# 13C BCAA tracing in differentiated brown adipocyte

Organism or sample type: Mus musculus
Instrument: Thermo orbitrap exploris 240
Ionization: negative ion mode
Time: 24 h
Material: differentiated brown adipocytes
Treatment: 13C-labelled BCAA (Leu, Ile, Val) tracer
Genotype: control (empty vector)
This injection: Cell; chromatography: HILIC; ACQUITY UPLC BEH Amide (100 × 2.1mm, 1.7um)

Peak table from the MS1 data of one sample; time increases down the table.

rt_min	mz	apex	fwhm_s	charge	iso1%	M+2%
6.26	286.9738	1.1e5	7	-	-	-
6.26	508.9645	8.7e4	6	-	-	-
6.26	466.9538	8.4e4	7	-	-	-
6.27	112.9856	9.1e5	3	1	3	-
6.27	223.0200	3.9e5	9	1	7	6
6.27	246.9812	3.0e5	7	1	5	-
6.27	305.0232	2.2e5	7	1	8	-
6.27	328.9845	2.1e5	6	-	-	-
6.27	345.0151	1.9e5	6	-	-	-
6.27	263.0126	1.9e5	8	-	-	-
6.27	181.0094	1.6e5	8	-	-	-
6.27	410.9870	1.4e5	6	-	-	-
6.27	204.9706	1.2e5	7	-	-	-
6.27	368.9763	1.0e5	6	-	-	-
6.28	108.0122	3.7e5	3	-	-	-
6.28	223.0282	3.3e5	5	1	9	7
6.30	190.0155	1.0e6	2	-	-	-
6.30	163.0248	1.2e5	10	-	-	-
6.30	354.0213	1.2e5	2	-	-	-
6.30	295.9799	1.0e5	6	-	-	-
6.30	328.0223	7.9e4	6	-	-	-
6.31	306.0403	4.4e5	4	1	16	-
6.31	148.0050	1.6e5	5	-	-	-
6.31	187.0976	9.6e4	6	-	-	-
6.32	281.9778	1.1e6	4	-	-	-
6.32	112.9856	1.0e6	5	-	-	-
6.32	254.9882	1.0e6	3	-	-	-
6.32	361.1043	9.8e5	4	1	9	5
6.32	518.1022	9.6e5	4	1	32	24
6.32	124.0074	7.6e5	3	-	-	-
6.32	286.0604	7.2e5	4	1	9	-
6.32	516.9917	6.6e5	3	-	-	-
6.32	385.9894	6.5e5	3	-	-	-
6.32	88.0402	6.5e5	3	-	-	-
6.32	255.0091	6.4e5	3	-	-	-
6.32	120.0294	5.8e5	13	1	9	-
6.32	632.0195	4.6e5	3	-	-	-
6.32	188.0023	3.9e5	4	-	-	-
6.32	295.0243	3.7e5	3	-	-	-
6.32	372.0113	3.6e5	3	-	-	-
